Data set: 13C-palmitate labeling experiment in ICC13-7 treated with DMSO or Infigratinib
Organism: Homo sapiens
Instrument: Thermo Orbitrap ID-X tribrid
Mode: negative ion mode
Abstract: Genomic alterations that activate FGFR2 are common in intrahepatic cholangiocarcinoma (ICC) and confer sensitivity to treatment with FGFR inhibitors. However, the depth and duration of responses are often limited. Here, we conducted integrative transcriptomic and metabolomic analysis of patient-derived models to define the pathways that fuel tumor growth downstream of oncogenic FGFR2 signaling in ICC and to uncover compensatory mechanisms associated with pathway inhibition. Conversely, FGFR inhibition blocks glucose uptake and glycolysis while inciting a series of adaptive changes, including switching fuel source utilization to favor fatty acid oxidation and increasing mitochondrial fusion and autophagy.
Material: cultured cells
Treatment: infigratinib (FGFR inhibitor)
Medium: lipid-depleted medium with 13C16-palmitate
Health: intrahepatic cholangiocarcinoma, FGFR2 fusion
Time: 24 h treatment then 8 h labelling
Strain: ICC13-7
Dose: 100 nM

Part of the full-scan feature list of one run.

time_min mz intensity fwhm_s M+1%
6.48 117.056 3.4e5 7 3
6.48 196.073 1.1e5 5 7
6.48 251.071 1.1e5 39 -
6.49 132.012 1.2e6 5 -
6.49 178.051 3.5e5 7 -
6.49 189.034 1.5e5 5 10
6.49 136.020 1.2e5 14 -
6.52 76.970 1.3e6 7 -
6.52 124.991 9.0e5 5 -
6.52 140.986 3.9e5 9 -
6.52 307.112 2.6e5 33 13
6.52 117.056 1.7e5 5 7
6.52 117.929 1.4e5 32 -
6.52 175.045 1.3e5 9 -
6.52 485.197 8.7e4 44 -
6.53 180.058 2.2e5 11 -
6.53 134.895 1.2e5 6 -
6.53 136.020 1.2e5 9 -
6.55 178.051 6.0e5 5 -
6.55 130.051 3.1e5 18 -
6.55 301.056 2.7e5 12 13
6.55 189.034 1.2e5 14 12
6.55 185.082 1.2e5 12 12
6.57 116.929 1.6e6 12 -
6.57 132.012 1.4e6 6 -
6.57 134.895 2.8e5 14 -
6.59 237.091 6.1e5 7 -
6.59 114.936 1.1e5 19 -
6.61 175.043 1.1e6 3 -
6.61 134.895 1.1e5 5 -
6.63 116.929 1.5e6 7 -
6.63 132.014 8.9e4 9 -
6.63 149.044 8.4e4 34 -
6.65 130.051 2.8e5 7 -
6.65 122.976 1.5e5 5 -
6.65 168.067 1.3e5 21 11
6.65 187.042 1.2e5 12 -
6.65 181.051 8.7e4 5 -
6.67 90.028 2.3e5 28 -
6.67 94.981 2.1e5 9 -
6.67 344.102 1.7e5 14 13
6.67 184.020 1.3e5 29 16
6.67 79.957 1.3e5 14 -
6.67 115.004 1.0e5 5 -
6.68 132.012 1.3e6 14 -
6.68 175.043 1.1e6 3 -
6.68 124.991 1.0e6 7 8
6.68 103.040 8.9e4 9 -
6.71 134.047 6.2e5 12 -
6.71 152.002 2.3e5 5 -
6.71 180.058 1.7e5 5 -
6.71 122.976 1.3e5 5 -
6.71 128.035 1.0e5 3 -
6.72 124.991 9.9e5 9 2
6.72 132.012 8.3e5 14 -
6.72 134.895 2.2e5 9 -
6.72 187.042 1.3e5 7 -
6.72 140.986 1.2e5 14 -
6.75 116.929 1.1e6 14 -
6.75 134.047 7.2e5 7 -
6.75 145.073 1.2e5 19 -
6.75 112.015 1.0e5 5 -
6.76 175.043 9.6e5 5 5
6.76 132.013 6.1e5 5 -
6.79 116.929 1.0e6 9 -
6.79 128.036 2.4e5 6 -
6.79 172.991 2.3e5 6 7
6.79 178.051 2.2e5 13 -
6.79 89.025 2.1e5 12 -
6.79 180.058 1.4e5 8 -
6.80 175.043 8.9e5 5 6
6.80 136.041 2.6e5 5 13
6.80 185.082 1.0e5 7 -
6.83 76.970 1.6e6 19 -
6.83 443.187 1.6e6 30 11
6.83 134.047 7.0e5 7 5
6.83 91.040 2.8e5 7 -
6.83 103.040 2.4e5 21 -
6.83 237.097 1.1e5 12 -
6.84 132.012 1.1e6 5 0
6.84 112.052 6.7e5 5 -
6.84 136.040 6.1e5 7 5
6.84 130.051 3.1e5 9 -
6.84 124.991 3.0e5 9 -
6.84 152.002 2.4e5 9 5
6.84 176.047 2.2e5 21 -
6.84 176.043 2.0e5 19 -
6.84 115.004 1.2e5 14 -
6.84 122.976 1.2e5 9 -
6.84 141.924 9.2e4 21 -
6.86 116.929 1.1e6 7 -
6.86 187.042 2.6e5 7 -
6.86 103.040 2.3e5 9 -
6.86 189.058 2.1e5 9 5
6.86 681.285 2.0e5 16 22
6.86 89.025 2.0e5 7 -
6.86 168.067 1.7e5 7 -
6.86 259.073 1.4e5 19 -
6.86 157.077 1.1e5 9 -
6.86 157.051 9.7e4 23 -
6.86 185.082 9.7e4 9 -
6.86 180.041 9.0e4 9 4
6.88 134.047 5.5e5 4 -
6.88 116.928 3.6e5 4 -
6.88 133.051 1.1e5 14 -
6.90 475.190 1.4e6 12 17
6.90 112.052 9.1e5 7 -
6.90 456.202 4.7e5 14 20
6.90 238.089 3.2e5 12 -
6.90 238.091 3.1e5 12 -
6.90 449.163 2.7e5 16 -
6.90 299.092 2.2e5 12 -
6.90 713.288 8.6e4 12 -
6.92 128.035 1.1e6 5 1
6.92 116.929 2.5e5 8 -
6.92 134.048 1.1e5 12 -
6.94 132.012 3.3e5 7 -
6.94 129.039 1.2e5 8 -
6.94 128.037 1.2e5 5 -
6.94 567.231 1.1e5 19 -
6.94 157.077 9.5e4 7 -
6.96 140.919 9.5e4 5 -
6.96 142.917 9.4e4 11 -
6.98 116.929 8.7e5 7 -
6.98 134.047 3.1e5 6 -
6.98 187.042 2.3e5 5 15
6.98 383.155 2.2e5 28 13
6.98 193.054 2.0e5 14 -
6.98 176.043 1.8e5 5 -
6.98 298.030 1.2e5 14 -
6.98 243.081 1.2e5 49 -
6.98 300.027 1.1e5 12 -
6.98 142.917 1.1e5 9 -
6.98 122.976 9.6e4 12 -
7.00 124.991 1.6e5 5 -
7.02 112.052 1.4e6 7 4
7.02 116.929 9.6e5 7 -
7.02 299.122 7.0e5 12 9
7.02 91.040 6.0e5 14 -
7.02 103.040 1.8e5 9 -
7.02 96.977 1.1e5 123 -
7.02 178.051 9.2e4 11 -
7.03 175.043 1.2e6 5 20
7.03 128.035 9.6e5 9 -
7.03 152.002 9.2e4 5 11
7.06 112.052 1.3e6 11 -
7.06 329.133 1.2e6 19 11
7.06 116.929 9.8e5 24 -
7.06 599.251 4.8e5 30 20
7.06 124.991 4.7e5 7 -
7.06 437.214 2.6e5 14 18
7.06 168.067 1.7e5 16 8
7.06 130.051 1.5e5 11 -
7.06 227.090 1.4e5 33 -
7.06 367.143 1.3e5 77 -
7.06 186.046 1.0e5 7 13
7.06 611.251 9.4e4 40 -
7.07 189.058 2.7e5 13 10
7.07 176.043 2.0e5 16 7
7.07 181.051 1.7e5 26 8
7.07 115.004 9.0e4 6 -
7.07 114.936 8.4e4 7 -
7.10 187.042 6.5e5 7 6
7.10 485.197 8.8e4 79 -
7.11 175.043 1.2e6 5 -
7.11 128.035 3.5e5 5 -
7.14 128.035 6.8e5 5 -
7.14 89.025 4.0e5 14 -
7.14 316.121 1.5e5 33 -
7.14 95.980 1.4e5 47 -
7.15 187.042 1.2e6 5 -
7.18 186.046 2.7e5 5 8
7.19 175.043 1.3e6 5 0
7.19 187.042 6.5e5 7 14
7.19 112.052 4.3e5 12 -
7.19 103.040 1.5e5 6 -
7.19 152.002 1.1e5 12 -
7.22 76.970 1.6e6 19 -
7.22 181.051 1.1e5 5 -
7.22 189.058 8.8e4 5 -
7.23 187.042 1.6e6 5 6
7.23 157.077 2.7e5 5 -
7.23 152.002 2.2e5 26 -
7.26 124.991 5.0e5 9 -
7.27 124.991 2.2e5 6 -
7.30 128.035 7.1e5 19 -
7.30 103.015 2.9e5 6 -
7.30 401.165 2.1e5 24 11
7.30 193.054 1.7e5 7 -
7.30 334.095 1.5e5 9 -
7.30 168.067 1.1e5 9 7
7.30 181.051 1.0e5 9 -
7.30 516.222 9.1e4 19 -
7.31 186.045 2.4e5 9 14
7.33 124.991 6.4e5 5 -
7.33 103.040 1.1e5 12 -
7.35 128.035 3.8e5 5 -
7.35 116.928 3.6e5 9 -
7.37 124.991 6.9e5 7 -
7.37 134.895 1.5e5 15 -
7.37 176.043 1.4e5 9 -
7.37 115.004 8.3e4 14 -
7.39 103.015 8.4e5 13 2
7.39 157.077 6.7e5 9 11
7.39 186.046 6.6e5 7 7
7.39 117.929 9.5e4 38 12
7.41 333.091 1.0e6 16 16
7.41 587.251 6.1e5 33 18
7.41 413.165 1.7e5 28 15
7.41 309.113 1.3e5 26 15
7.41 87.009 1.3e5 35 -
7.41 122.976 8.9e4 16 -
7.43 175.043 9.8e5 5 -
7.43 187.042 9.7e5 7 -
7.45 128.035 6.4e5 7 -
7.45 228.127 6.1e5 16 13
7.45 351.102 1.9e5 16 17
7.47 116.929 9.6e5 9 -
7.47 124.991 7.4e5 9 -
7.47 128.035 6.5e5 9 -
7.47 152.002 1.7e5 14 -
7.47 176.043 1.5e5 12 -
7.47 103.040 9.3e4 7 -
7.49 186.046 1.1e6 5 5
7.49 157.077 4.1e5 11 1
7.49 307.112 3.0e5 16 15
7.49 221.012 1.6e5 9 -
7.49 467.187 1.1e5 33 -
7.49 134.895 1.1e5 7 -
7.51 187.042 1.2e6 9 22
7.51 128.035 3.9e5 6 -
7.51 124.991 2.9e5 9 -
7.51 135.031 1.1e5 7 -
7.51 160.062 1.1e5 8 -
7.53 76.970 1.3e6 9 -
7.53 215.090 4.4e5 12 -
7.54 175.043 1.2e6 9 0
7.57 186.046 5.2e5 7 7
7.57 207.069 4.5e5 63 -
7.57 80.917 3.4e5 19 -
7.58 128.035 7.7e5 5 -
7.58 124.991 7.3e5 7 -
7.58 135.031 2.8e5 7 5
7.61 116.929 7.6e5 9 -
7.61 186.046 4.4e5 7 9
7.61 143.057 3.4e5 25 -
7.61 160.062 1.7e5 12 -
7.62 175.043 1.4e6 5 15
7.62 187.042 1.2e6 7 -
7.62 128.035 4.5e5 5 -
7.62 186.046 3.1e5 9 -
7.62 103.040 8.7e4 5 7
7.65 128.035 7.5e5 5 -
7.65 186.046 4.1e5 7 6
7.65 135.031 2.1e5 5 7
7.66 175.043 1.4e6 5 15
7.66 187.042 1.2e6 9 -
7.66 133.051 1.1e5 14 -
7.66 176.044 8.9e4 13 -
7.69 128.035 7.7e5 7 0
7.69 116.929 6.8e5 7 -
7.69 103.040 1.0e5 19 6
7.69 103.015 8.6e4 9 -
7.70 128.035 4.4e5 9 0
7.70 152.002 1.4e5 19 -
7.70 160.062 1.4e5 14 -
7.73 124.991 7.1e5 9 -
7.73 91.029 1.9e5 22 9
7.73 157.077 1.2e5 12 -
7.74 175.043 1.3e6 5 15
7.74 186.046 4.6e5 13 -
7.74 128.035 4.1e5 8 0
7.77 455.187 9.6e5 29 16
7.77 116.929 6.5e5 9 -
7.77 164.072 5.7e5 6 -
7.77 89.025 2.8e5 12 -
7.78 124.991 9.0e5 10 -
7.78 128.035 7.5e5 10 6
7.78 164.072 4.7e5 6 -
7.81 164.072 1.1e6 7 -
7.81 116.929 7.2e5 22 -
7.81 299.122 1.6e5 46 -
7.85 527.219 4.4e5 78 -
7.85 193.054 2.1e5 9 -
7.85 473.197 9.6e4 36 -
7.85 100.986 8.4e4 7 -
7.86 164.072 7.3e5 5 -
7.89 174.099 6.7e5 8 -
7.90 164.072 9.5e5 5 12
7.90 175.043 8.2e5 7 1
7.90 124.991 2.5e5 5 -
7.93 187.042 1.1e6 7 6
7.93 212.075 9.0e5 15 -
7.93 174.099 8.0e5 7 -
7.93 89.025 1.8e5 22 -
7.93 608.266 1.2e5 19 -
7.94 124.991 9.1e5 10 -
7.97 76.970 1.3e6 14 -
7.97 174.099 1.1e6 10 0
7.97 204.070 1.3e5 31 -
7.97 539.219 1.3e5 41 -
7.97 147.045 1.3e5 21 11
7.97 95.980 1.2e5 85 -
7.99 128.035 6.8e5 12 -
7.99 174.099 3.8e5 13 0
7.99 173.096 8.3e4 12 -
8.05 80.917 5.3e5 17 -
8.05 367.143 2.1e5 46 15
8.06 175.043 1.5e6 13 -
8.06 174.099 5.2e5 9 0
8.06 124.991 3.9e5 14 -
8.06 116.928 3.0e5 17 -
8.06 187.042 2.4e5 17 -
8.13 174.099 1.0e6 17 -
8.13 212.075 9.2e5 164 11
8.13 116.929 7.9e5 19 -
8.13 187.042 2.9e5 21 -
8.13 176.043 2.4e5 60 -
8.13 403.164 2.0e5 44 -
8.13 219.044 1.2e5 27 -
8.13 103.040 9.2e4 38 -
8.13 385.153 8.9e4 44 -
8.13 112.052 8.6e4 22 -
8.14 124.991 1.1e6 19 -
8.21 134.895 7.8e5 9 -
8.21 515.219 7.1e5 29 13
8.21 128.035 5.9e5 14 -
8.21 136.892 2.4e5 9 -
8.21 233.046 8.8e4 81 -
8.21 505.187 8.5e4 24 -
8.22 134.895 2.6e5 15 -
8.22 128.035 2.1e5 19 -
8.29 80.917 6.0e5 34 -
8.29 78.919 5.5e5 41 -
8.29 164.073 9.0e4 15 -
8.29 134.896 8.9e4 15 -
8.31 174.099 1.6e5 20 -
8.31 136.892 1.3e5 11 -
8.37 124.991 1.1e6 19 2
8.37 287.122 9.6e5 20 7
8.37 164.072 7.6e5 14 -
8.37 116.929 7.4e5 23 -
8.37 136.892 5.3e5 15 -
8.37 130.087 4.7e5 6 -
8.37 134.895 4.5e5 15 -
8.37 351.102 2.1e5 20 -
8.37 229.135 1.8e5 15 16
8.37 135.895 1.4e5 16 6
8.37 100.986 1.0e5 25 -
8.37 117.035 9.5e4 19 6
8.45 134.895 1.4e6 15 -
8.45 78.919 4.9e5 14 -
8.45 162.023 2.8e5 10 2
8.45 137.104 2.4e5 10 -
8.47 130.087 1.6e6 10 17
8.47 128.035 9.6e5 20 7
8.47 134.895 4.2e5 19 -
8.47 137.105 1.2e5 14 -
8.53 124.991 8.9e5 14 -
8.53 131.091 7.2e5 14 2
8.61 128.035 1.1e6 9 6
8.61 137.105 1.1e6 9 -
8.61 301.057 7.9e5 33 12
8.61 121.051 2.5e5 19 -
8.61 204.088 2.2e5 14 -
8.61 204.115 1.8e5 28 10
8.61 202.109 1.8e5 28 17
8.61 202.079 1.6e5 29 -
8.63 134.895 1.4e6 14 -
8.63 137.105 4.9e5 10 -
8.63 136.892 1.6e5 14 -
8.63 176.047 1.1e5 10 -
8.69 137.104 9.0e5 13 -
8.69 162.023 8.7e5 19 4
8.69 124.991 7.6e5 5 -
8.69 151.026 6.5e5 15 3
8.69 239.067 4.8e5 19 -
8.69 160.098 3.4e5 28 9
8.69 203.090 3.0e5 19 -
8.69 160.125 2.4e5 23 -
8.69 131.057 2.2e5 10 -
8.69 158.119 1.8e5 28 -
8.69 241.064 1.6e5 19 -
8.69 266.116 1.5e5 28 -
8.69 264.109 1.3e5 23 12
8.69 219.045 1.3e5 23 -
8.70 162.023 5.4e5 13 -
8.70 128.035 5.0e5 15 -
8.70 134.895 4.8e5 19 -
8.70 151.026 2.5e5 19 8
8.70 121.051 2.3e5 14 -
8.77 76.970 9.6e5 33 -
8.77 162.023 7.3e5 9 -
8.77 89.024 7.3e5 19 -
8.77 136.892 6.5e5 24 -
8.77 193.054 4.6e5 32 7
8.77 151.026 4.3e5 33 4
8.78 176.047 3.4e5 9 -
8.78 176.043 2.8e5 50 -
8.78 137.104 1.7e5 19 -
